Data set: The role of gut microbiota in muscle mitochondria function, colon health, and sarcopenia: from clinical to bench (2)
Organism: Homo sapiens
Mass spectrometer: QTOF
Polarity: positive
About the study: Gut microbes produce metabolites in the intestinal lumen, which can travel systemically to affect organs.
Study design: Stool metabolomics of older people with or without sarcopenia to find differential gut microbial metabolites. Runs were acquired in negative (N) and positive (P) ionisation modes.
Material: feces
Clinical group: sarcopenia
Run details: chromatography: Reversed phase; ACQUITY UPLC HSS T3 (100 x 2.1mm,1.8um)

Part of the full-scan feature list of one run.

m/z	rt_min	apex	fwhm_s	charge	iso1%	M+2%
104.993	0.68	7.7e3	2	-	-	-
344.981	0.68	5.5e3	2	1	16	21
329.007	0.68	3.3e3	1	-	-	-
141.100	0.68	3.1e3	2	-	-	-
411.009	0.68	1.4e3	2	-	-	-
268.999	0.69	3.7e3	2	-	-	-
426.983	0.69	2.5e3	2	1	18	-
508.986	0.69	2.3e3	2	-	-	-
202.969	0.69	2.1e3	3	-	-	-
186.995	0.69	1.7e3	2	-	-	-
136.940	0.70	8.7e3	3	-	-	-
284.972	0.70	8.1e3	3	-	-	-
278.952	0.70	7.8e3	3	1	18	22
360.955	0.70	5.5e3	3	1	19	27
300.946	0.70	5.1e3	2	-	-	-
524.960	0.70	3.0e3	2	1	21	26
540.934	0.70	2.3e3	2	-	-	-
442.957	0.70	2.2e3	3	1	28	28
382.948	0.70	2.0e3	2	-	-	-
464.951	0.70	2.0e3	2	-	-	-
366.975	0.70	1.8e3	2	-	-	-
562.928	0.70	1.4e3	1	-	-	-
448.978	0.70	1.4e3	2	-	-	-
480.925	0.70	1.3e3	2	-	-	-
376.929	0.71	5.9e3	2	1	19	30
218.943	0.71	2.9e3	3	-	-	-
316.920	0.71	2.0e3	2	-	-	-
458.931	0.71	1.9e3	2	-	-	-
296.066	0.73	5.4e3	1	-	-	-
146.165	0.74	1.8e3	2	-	-	-
165.131	0.75	8.7e3	2	-	-	-
119.118	0.75	4.3e3	2	-	-	-
84.081	0.75	4.3e3	2	-	-	-
160.097	0.75	3.4e3	1	-	-	-
102.092	0.75	2.3e3	2	-	-	-
188.176	0.76	1.2e4	2	1	8	-
198.053	0.77	2.6e4	2	1	6	4
182.079	0.77	2.7e3	2	-	-	-
203.087	0.77	9.2e3	3	1	5	-
145.170	0.77	1.7e3	2	-	-	-
278.951	0.78	1.4e3	3	-	-	-
136.940	0.79	2.1e3	3	-	-	-
170.058	0.81	4.1e4	2	1	4	4
235.202	0.81	1.9e4	2	1	11	-
301.153	0.81	1.1e4	2	1	10	-
187.113	0.81	2.5e3	4	-	-	-
117.102	0.81	1.7e3	3	-	-	-
182.058	0.82	8.9e4	2	1	4	4
104.108	0.82	8.4e4	3	1	4	-
297.179	0.82	4.2e4	2	1	10	-
313.153	0.82	3.8e4	2	1	10	4
247.202	0.82	3.2e4	2	1	9	-
325.153	0.82	2.7e4	1	-	-	-
154.084	0.82	1.6e4	2	1	5	-
285.178	0.82	8.9e3	2	1	10	-
136.048	0.82	1.8e3	2	-	-	-
176.010	0.82	1.6e3	2	-	-	-
309.179	0.82	4.8e4	1	-	-	-
166.084	0.82	4.3e4	2	1	5	-
94.065	0.82	1.9e4	2	-	-	-
114.067	0.82	7.0e3	3	-	-	-
179.147	0.82	5.2e3	3	1	7	-
124.024	0.82	2.7e3	1	-	-	-
322.241	0.82	2.6e3	2	-	-	-
237.160	0.82	1.5e3	2	-	-	-
144.103	0.83	3.0e5	2	1	5	-
132.102	0.83	7.0e4	3	1	3	-
303.228	0.83	5.2e4	2	1	10	-
118.086	0.83	2.5e4	2	1	4	-
165.131	0.83	2.2e4	4	1	6	-
289.212	0.83	2.0e4	2	1	10	-
101.060	0.83	1.9e4	2	1	4	-
287.197	0.83	1.7e4	2	1	14	-
100.076	0.83	1.3e4	3	1	5	-
291.228	0.83	1.1e4	2	1	10	-
145.134	0.83	9.9e3	3	-	-	-
138.055	0.83	9.8e3	3	1	7	-
277.212	0.83	4.7e3	2	-	-	-
308.226	0.83	4.5e3	2	1	14	-
287.244	0.83	2.6e3	2	-	-	-
275.171	0.83	1.8e3	2	-	-	-
55.055	0.83	1.8e3	2	-	-	-
263.197	0.83	1.6e3	2	-	-	-
296.226	0.83	1.5e3	2	-	-	-
160.134	0.84	1.9e5	2	1	5	-
146.118	0.84	9.3e4	3	1	4	-
275.197	0.84	1.1e4	2	1	10	-
373.281	0.84	7.8e3	2	1	19	-
372.249	0.84	4.0e3	2	-	-	-
87.044	0.84	2.2e3	4	-	-	-
361.280	0.84	2.2e3	2	-	-	-
230.187	0.85	1.1e5	2	1	7	-
229.155	0.85	3.7e4	2	1	9	-
215.139	0.85	3.5e3	2	-	-	-
128.107	0.85	1.9e3	4	-	-	-
186.087	0.85	1.9e3	2	-	-	-
388.244	0.85	1.5e3	2	-	-	-
245.150	0.86	6.9e3	2	1	12	-
241.155	0.86	2.1e3	2	-	-	-
154.097	0.86	1.4e3	2	-	-	-
